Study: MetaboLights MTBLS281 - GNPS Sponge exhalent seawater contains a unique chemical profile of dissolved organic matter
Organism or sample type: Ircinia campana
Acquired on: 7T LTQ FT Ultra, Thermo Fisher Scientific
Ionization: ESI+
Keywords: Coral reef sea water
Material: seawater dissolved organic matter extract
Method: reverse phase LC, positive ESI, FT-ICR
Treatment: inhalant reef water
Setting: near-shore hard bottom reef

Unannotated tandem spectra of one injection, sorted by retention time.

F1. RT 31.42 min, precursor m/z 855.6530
381.110,18
414.276,32
446.299,28
461.176,29
475.465,21
483.446,37
492.364,30
537.053,19
545.324,61
548.171,35
599.210,28
601.819,17
634.038,34
650.175,35
655.507,16
679.381,33
681.230,22
681.843,31
683.782,15
702.921,35
709.536,19
710.905,22
718.682,100
719.501,35
724.266,18
767.400,29
781.731,69
785.636,24
787.684,29
793.305,18
795.388,26
809.024,92
816.921,35
819.416,18
826.948,21
836.901,30

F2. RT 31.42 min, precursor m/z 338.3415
135.122,4
149.070,4
149.998,5
176.997,5
182.096,3
191.121,3
199.047,3
212.068,4
226.228,5
227.133,5
240.132,6
241.174,6
252.059,4
254.032,4
255.137,6
256.148,3
268.336,7
269.238,4
279.045,5
280.139,7
281.169,3
282.223,5
293.050,5
294.226,6
295.089,7
296.049,5
297.082,7
303.300,30
304.243,55
311.089,8
312.090,4
321.169,56
322.217,100
324.053,3

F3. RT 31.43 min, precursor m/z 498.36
294.789,3
299.129,4
323.124,3
338.378,3
370.221,6
398.406,7
414.272,4
416.231,4
429.955,7
436.399,3
438.388,100
439.362,4
454.297,5
455.215,7
456.063,6
462.252,4
470.246,9
479.828,7
480.381,61
481.116,12

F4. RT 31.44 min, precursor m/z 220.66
109.905,4
111.027,3
120.921,4
136.996,7
138.095,7
147.154,4
147.924,4
149.068,3
150.081,8
151.124,9
152.081,10
158.040,3
159.169,3
160.069,8
161.091,14
161.908,21
163.054,11
164.055,15
165.037,11
173.967,6
175.040,14
176.002,23
177.143,22
178.094,31
179.066,21
180.033,5
188.207,4
189.169,9
191.015,10
192.137,23
193.132,18
202.096,57
203.018,100
204.118,59
205.087,12
206.147,4

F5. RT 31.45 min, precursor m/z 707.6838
250.194,35
309.282,25
339.034,23
345.332,31
353.046,30
355.275,27
373.159,31
394.266,25
401.340,44
402.220,38
406.853,24
408.327,33
421.223,23
426.062,26
499.309,25
522.225,23
534.447,22
557.729,100
561.234,29
570.858,41
595.222,27
605.217,38
618.431,24
629.612,24
636.498,24
639.399,60
650.139,38
652.281,34
661.046,59
662.247,34
663.411,26
664.518,55
670.826,73
673.461,28
689.384,99
690.378,40

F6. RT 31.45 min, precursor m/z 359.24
157.013,4
196.133,3
199.172,4
200.083,3
227.117,4
236.228,4
258.117,5
262.243,4
272.110,6
273.919,4
286.252,5
297.150,5
298.084,5
299.063,9
300.133,10
301.117,9
302.216,4
303.322,3
313.123,16
314.182,11
315.194,12
316.120,11
316.996,8
318.122,8
323.092,5
327.198,4
328.150,4
329.978,6
331.132,14
332.191,9
340.219,16
341.172,44
342.199,33
343.235,5
345.178,3
359.239,100

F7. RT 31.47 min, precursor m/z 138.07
56.032,20
79.034,3
82.897,14
93.037,10
96.003,55
96.875,100
109.112,15
109.847,24
111.050,21
119.950,12
120.907,35
122.953,20

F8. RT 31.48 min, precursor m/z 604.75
252.878,13
289.205,13
383.122,14
388.156,12
398.027,11
399.195,10
405.100,12
413.282,21
413.997,18
416.067,19
417.286,22
420.293,11
431.207,14
454.079,13
486.063,13
488.458,45
495.462,10
501.666,10
505.354,17
507.320,13
515.177,10
519.136,9
533.321,13
534.215,11
536.273,26
536.901,17
539.407,16
545.310,29
546.466,13
547.044,12
550.462,10
560.562,40
561.331,15
577.312,35
586.317,100
587.228,44

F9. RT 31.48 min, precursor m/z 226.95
90.858,10
158.881,100
181.016,3
184.104,4
185.127,5
186.149,3
198.232,6
199.056,5
208.127,11
209.077,14
210.183,3

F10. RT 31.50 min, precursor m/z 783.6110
239.972,14
313.266,36
366.212,30
403.282,17
451.287,44
458.359,33
468.208,16
483.367,34
487.342,18
504.890,15
525.265,15
528.183,16
539.198,18
552.467,16
553.327,18
571.183,22
580.496,14
597.398,17
611.454,13
619.735,18
622.984,16
638.998,12
645.807,13
646.896,80
653.699,15
666.178,69
668.354,26
675.324,20
699.025,34
714.984,52
726.346,16
728.502,26
737.216,77
739.764,25
747.824,13
765.513,100

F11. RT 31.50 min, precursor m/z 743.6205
356.310,23
368.976,20
373.319,31
392.928,19
407.158,18
414.824,27
417.184,21
426.007,19
428.439,33
437.009,24
453.136,18
465.004,47
467.318,21
469.282,21
477.390,59
481.297,22
489.380,27
490.874,46
515.480,22
546.089,57
556.561,28
557.813,35
565.914,19
605.246,40
609.008,17
631.284,29
671.135,29
676.807,25
684.859,20
698.028,45
699.021,27
700.375,56
701.185,37
708.812,31
726.348,100
727.429,42

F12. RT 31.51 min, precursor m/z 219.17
151.088,3
160.058,5
161.076,5
161.976,4
174.163,4
175.005,9
176.103,5
176.881,11
178.018,9
188.089,3
189.147,9
191.030,13
201.084,17
202.047,23
203.106,100
204.044,4

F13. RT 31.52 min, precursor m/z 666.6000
244.896,17
292.190,37
294.167,16
299.308,20
332.262,18
357.267,20
368.078,19
407.270,18
425.391,33
431.255,16
443.269,32
457.328,16
465.199,30
486.313,23
490.227,15
504.918,24
507.360,20
529.900,25
544.343,20
549.194,23
572.239,16
576.265,20
597.523,26
602.432,55
603.344,37
605.053,19
607.397,23
620.038,94
621.160,35
622.257,39
630.195,36
631.095,23
638.299,17
643.346,19
648.353,23
649.589,100

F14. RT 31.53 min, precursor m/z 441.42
227.074,42
238.026,15
278.159,11
295.167,16
309.083,11
310.197,14
311.132,14
315.096,27
324.267,18
345.210,13
354.212,11
355.388,17
356.131,13
369.031,17
372.839,39
373.876,18
379.158,13
380.362,13
381.264,24
382.107,27
383.162,19
384.314,13
395.121,54
396.160,33
397.149,53
398.292,21
399.232,14
400.977,12
405.131,24
409.225,19
410.215,21
411.138,17
413.287,31
414.010,20
423.175,100
424.191,87

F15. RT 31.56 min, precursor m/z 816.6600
244.070,7
286.241,3
313.250,5
346.093,4
356.281,3
399.169,6
404.336,4
417.400,9
443.986,6
455.949,3
462.012,6
464.071,14
481.062,7
512.235,5
546.248,4
563.898,6
588.640,6
656.116,4
698.601,14
700.578,5
729.032,5
730.115,5
747.980,11
756.527,8
757.538,4
758.324,100
769.746,13
772.220,9
774.499,9
775.863,4
777.871,4
788.725,6
800.198,4

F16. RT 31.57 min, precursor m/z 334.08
151.846,10
166.201,6
187.081,7
219.114,9
228.144,9
232.097,7
249.157,7
254.240,6
260.111,12
260.986,6
261.958,9
271.099,14
272.225,25
274.193,25
275.191,17
275.970,18
277.205,8
287.162,17
288.053,24
289.262,22
290.197,30
291.271,13
292.172,13
293.283,7
298.188,10
299.049,9
301.074,7
302.103,12
303.188,9
305.104,20
306.153,31
307.160,7
315.096,66
316.060,100
317.098,25
318.843,14

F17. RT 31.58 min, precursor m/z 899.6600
387.209,71
414.453,11
431.290,13
453.406,20
455.369,25
476.888,26
507.168,41
518.866,19
520.494,31
526.201,13
579.531,12
581.093,16
584.555,35
587.503,25
589.040,13
614.413,27
629.095,15
635.448,13
656.512,22
665.433,20
666.801,25
695.709,12
797.236,16
803.514,17
814.286,50
817.392,29
825.589,20
830.645,19
837.074,19
841.315,28
852.277,40
852.876,100
857.480,22
880.994,23
881.568,12
882.816,15

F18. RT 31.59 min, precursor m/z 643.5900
263.148,13
269.187,11
279.164,8
302.143,16
361.122,9
368.284,10
369.114,10
374.144,16
377.058,9
392.112,9
408.908,17
423.445,12
442.162,10
472.971,10
483.159,12
507.285,38
507.810,11
508.362,9
511.399,14
514.566,17
516.880,25
518.156,9
533.980,13
555.344,11
563.099,11
574.978,100
584.334,15
597.031,42
597.828,19
599.361,21
600.481,18
606.235,9
607.438,23
611.259,15
625.417,45
626.292,51

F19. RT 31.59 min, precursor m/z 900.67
323.973,45
363.839,28
372.823,19
380.201,21
418.343,27
434.979,33
443.912,40
464.169,25
502.178,32
506.366,31
513.665,27
517.372,17
524.262,50
525.421,27
532.911,18
535.078,45
556.402,30
575.193,17
582.309,18
590.256,32
605.483,33
629.697,51
667.228,45
715.075,32
731.162,42
739.990,26
742.420,23
779.731,36
782.434,100
783.698,32
784.561,49
803.432,38
807.907,21
814.563,33
850.153,52
861.500,27

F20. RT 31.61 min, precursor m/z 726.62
266.334,6
292.248,6
341.089,5
380.260,7
384.344,19
388.872,6
410.116,5
413.898,6
417.938,11
431.174,56
432.213,100
437.292,5
443.161,6
450.360,5
473.060,11
474.513,10
481.927,10
488.093,7
530.144,5
531.949,6
539.348,5
583.570,5
590.186,11
593.153,6
611.122,5
645.388,9
652.749,8
657.920,6
680.071,8
681.279,8
682.274,20
683.653,13
698.103,12
708.023,34
708.837,17
710.079,7

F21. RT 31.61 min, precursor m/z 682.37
233.997,17
304.065,15
335.067,15
360.063,29
364.835,16
375.198,16
389.383,26
406.163,15
428.282,13
479.334,18
481.199,15
506.317,15
507.154,14
511.399,21
529.102,13
532.216,20
543.004,20
544.150,15
553.183,21
554.296,18
557.003,24
561.070,16
583.241,22
597.053,17
621.497,29
623.214,75
635.753,51
637.394,17
638.294,24
640.365,18
646.191,16
654.290,26
661.713,16
663.578,42
664.419,100
665.212,36

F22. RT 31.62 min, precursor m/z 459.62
242.092,12
248.053,12
284.290,10
327.202,10
330.177,10
343.126,8
343.893,13
347.360,15
349.239,9
355.101,14
361.236,8
368.149,9
373.272,10
374.918,8
377.091,8
391.054,22
391.773,14
396.227,15
397.251,11
398.472,8
399.202,17
400.114,26
401.124,31
402.088,12
413.166,19
414.270,11
415.116,38
416.225,46
417.157,18
418.093,8
423.243,19
424.153,19
429.178,11
432.263,20
441.123,100
442.119,85

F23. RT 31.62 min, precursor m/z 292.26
206.764,3
218.272,4
219.162,100
232.176,4
233.166,4
234.247,4
246.195,5
248.243,3
251.088,5
264.180,6
274.142,25
275.112,7
276.259,3

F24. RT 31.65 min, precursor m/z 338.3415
109.104,3
123.038,4
134.879,3
142.135,3
148.955,4
155.910,3
163.094,4
191.084,3
198.191,5
205.134,4
226.206,7
237.164,3
254.028,6
256.203,5
267.243,3
268.314,9
276.294,5
278.241,7
279.088,3
280.176,4
282.084,5
292.219,4
293.198,4
294.169,9
295.113,5
296.158,7
297.272,5
302.226,4
303.302,55
310.085,5
311.190,4
320.162,35
321.195,100
323.217,3

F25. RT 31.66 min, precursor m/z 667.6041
264.195,21
313.240,14
349.225,18
362.863,20
367.072,21
377.093,15
401.209,19
406.077,15
420.058,19
433.129,17
439.334,28
448.677,37
464.316,25
465.486,19
472.381,17
479.457,20
487.433,16
493.304,17
505.064,21
521.199,60
528.050,16
537.282,16
546.928,14
552.357,24
582.711,22
598.587,15
599.226,28
606.141,18
609.579,34
621.539,31
623.358,58
624.341,28
628.465,18
632.164,16
649.220,100
649.892,21

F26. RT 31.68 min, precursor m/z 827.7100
406.727,6
428.229,9
433.202,10
435.066,9
456.407,8
461.146,7
463.239,23
477.182,7
491.373,6
496.323,6
499.090,8
512.294,11
531.207,12
549.489,11
562.164,9
571.537,42
603.384,8
610.331,11
627.197,6
639.983,8
643.768,8
653.444,13
690.460,9
695.453,8
701.462,17
738.667,6
758.825,11
768.245,7
780.542,10
790.694,7
791.492,8
792.150,8
797.339,6
809.507,14
811.069,7
827.721,100

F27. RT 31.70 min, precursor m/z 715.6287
307.263,20
336.947,15
349.149,30
368.190,22
373.196,29
380.908,22
401.052,35
436.369,41
445.260,13
472.297,20
548.296,21
560.232,21
569.344,36
571.146,16
578.573,21
584.903,15
588.969,23
595.448,32
598.791,26
613.585,22
619.175,35
630.119,14
632.765,25
635.336,13
640.152,26
643.326,42
653.465,21
655.247,33
668.959,100
671.473,89
679.124,24
685.488,29
688.241,14
697.275,53
698.483,45
699.320,15

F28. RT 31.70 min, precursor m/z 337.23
163.073,6
163.988,6
188.162,7
208.066,11
225.246,6
228.004,6
236.196,5
238.054,5
240.124,5
251.133,9
252.156,6
253.227,5
263.217,6
267.173,5
269.007,17
273.209,7
275.267,5
277.078,16
277.987,20
279.048,11
281.127,6
291.117,19
292.015,5
293.072,27
294.180,11
295.162,16
296.262,11
301.241,10
302.139,5
306.175,5
308.200,7
309.199,18
310.277,6
319.137,100
320.058,35
321.235,6

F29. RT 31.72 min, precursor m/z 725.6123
220.890,5
230.886,6
307.929,5
358.286,5
399.077,4
403.768,4
407.081,5
430.992,100
432.032,4
436.085,4
444.912,16
445.506,5
449.171,17
461.257,3
473.208,4
497.366,3
502.221,5
513.414,8
538.899,14
553.335,4
565.817,6
589.411,6
640.516,8
651.530,4
666.640,4
678.621,5
679.532,4
681.520,5
683.314,11
683.868,3
689.556,5
696.365,3
697.642,11
707.069,6
707.677,10

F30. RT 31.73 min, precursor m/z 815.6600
288.125,9
355.010,10
380.289,5
403.152,7
410.017,7
415.239,5
423.737,14
437.513,6
446.498,6
448.849,7
455.487,7
500.267,15
503.171,5
517.442,10
519.387,5
521.329,22
553.091,8
559.449,7
598.460,10
612.413,7
625.512,12
653.229,8
655.672,8
697.869,5
725.552,10
726.666,6
733.497,8
757.390,100
762.138,5
768.893,13
769.478,6
773.493,24
774.661,11
775.848,11
778.925,6
799.127,9

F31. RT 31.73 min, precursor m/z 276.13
123.972,4
138.163,3
163.209,6
175.048,4
176.189,8
177.062,6
178.018,8
183.814,4
188.055,5
190.149,9
191.025,4
200.169,3
201.189,3
202.175,10
203.083,7
214.258,4
215.205,4
216.104,16
217.103,14
218.188,18
218.972,3
220.267,4
230.185,28
231.218,16
232.174,16
232.994,15
234.089,18
235.010,5
240.070,7
244.050,11
245.042,7
248.218,27
257.143,12
258.139,100
259.221,20
261.146,9

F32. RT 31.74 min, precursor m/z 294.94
146.968,4
150.088,6
191.096,5
194.154,8
208.226,9
211.153,8
213.186,4
218.205,5
219.082,5
220.171,4
221.179,10
222.053,5
226.902,100
233.118,7
234.121,11
235.048,27
236.064,11
237.103,5
238.123,4
239.042,6
248.014,17
248.961,9
250.119,23
251.015,14
252.081,12
253.051,11
254.124,8
262.082,12
264.204,5
266.177,19
267.082,17
276.120,55
277.117,76
278.097,15
279.190,8
280.104,10

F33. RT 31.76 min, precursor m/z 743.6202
223.982,6
294.279,7
311.140,10
377.143,6
380.333,8
391.473,9
393.971,7
399.312,7
408.076,8
448.305,9
449.427,6
464.994,11
489.122,12
489.656,8
499.558,11
519.426,9
570.394,12
581.197,19
582.784,6
599.038,17
600.445,6
615.466,6
617.144,14
623.348,10
627.196,10
671.647,8
675.031,9
683.266,18
684.943,16
695.665,7
697.502,10
699.431,8
704.448,6
725.307,100
725.992,18
727.580,22

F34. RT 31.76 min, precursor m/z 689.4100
255.095,16
316.841,16
355.220,32
357.146,15
361.321,15
369.139,19
371.312,18
387.173,18
391.260,16
405.093,34
406.122,47
425.364,38
440.269,17
446.962,23
474.262,17
486.257,18
487.315,42
496.496,16
542.811,38
544.118,16
546.433,29
553.303,16
559.415,25
572.490,17
577.405,21
588.888,23
620.610,53
621.331,49
631.176,20
642.852,83
643.491,45
645.331,84
647.020,32
653.176,38
670.382,19
671.363,100

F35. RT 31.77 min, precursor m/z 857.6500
281.113,13
347.236,12
362.872,12
441.474,15
449.200,11
474.493,11
477.312,19
506.012,18
519.143,23
524.451,12
533.267,17
545.410,22
549.302,22
550.184,43
553.101,19
556.926,24
577.345,22
689.226,13
706.156,12
721.228,19
722.000,11
725.454,71
731.622,36
739.807,20
741.529,18
746.978,24
749.704,27
765.562,17
772.918,27
773.482,16
807.068,12
815.487,100
816.558,35
829.262,46
836.001,49
840.725,15

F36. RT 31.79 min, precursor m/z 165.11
82.915,31
120.050,5
122.016,5
122.945,20
123.934,90
136.974,21
138.052,10
147.016,23
147.951,100
149.991,4
157.179,5

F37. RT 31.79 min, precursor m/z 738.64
269.187,23
297.132,20
343.130,45
357.149,23
368.983,37
377.008,41
383.989,23
388.164,29
389.002,46
391.312,23
402.224,27
403.332,28
425.179,20
430.101,21
443.053,22
443.988,25
445.328,27
455.067,23
495.896,22
516.464,26
522.344,20
531.403,25
543.286,28
548.208,43
554.780,36
602.871,68
619.263,32
666.931,42
670.946,50
676.836,52
679.195,43
694.017,44
695.428,39
701.948,27
720.443,100
721.551,49

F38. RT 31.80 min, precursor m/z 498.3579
258.120,6
348.208,4
363.078,8
365.065,3
371.263,8
372.181,7
382.766,4
383.832,4
397.099,3
409.320,4
410.485,4
411.046,9
413.362,3
414.448,4
425.492,5
430.089,8
430.921,10
437.181,3
438.291,100
439.034,7
452.211,9
453.153,9
454.405,10
455.141,15
470.277,7
471.416,4
480.180,53
481.173,25

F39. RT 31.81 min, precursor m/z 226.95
158.845,100
166.104,5
167.020,3
167.967,3
181.030,3
183.980,5
198.064,5
199.170,7
208.122,11
209.069,17

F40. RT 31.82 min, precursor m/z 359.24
232.911,8
243.096,6
244.140,6
252.055,6
256.111,6
259.077,7
272.015,6
273.082,7
274.046,10
276.185,5
285.953,8
287.308,6
290.205,11
291.226,13
296.139,5
297.178,9
298.143,5
299.090,17
300.088,13
301.211,10
302.216,12
303.146,8
312.306,13
313.083,15
313.990,15
315.206,18
316.142,22
317.157,5
318.120,14
323.190,9
324.269,7
327.937,7
331.191,18
332.136,26
341.140,100
342.111,80
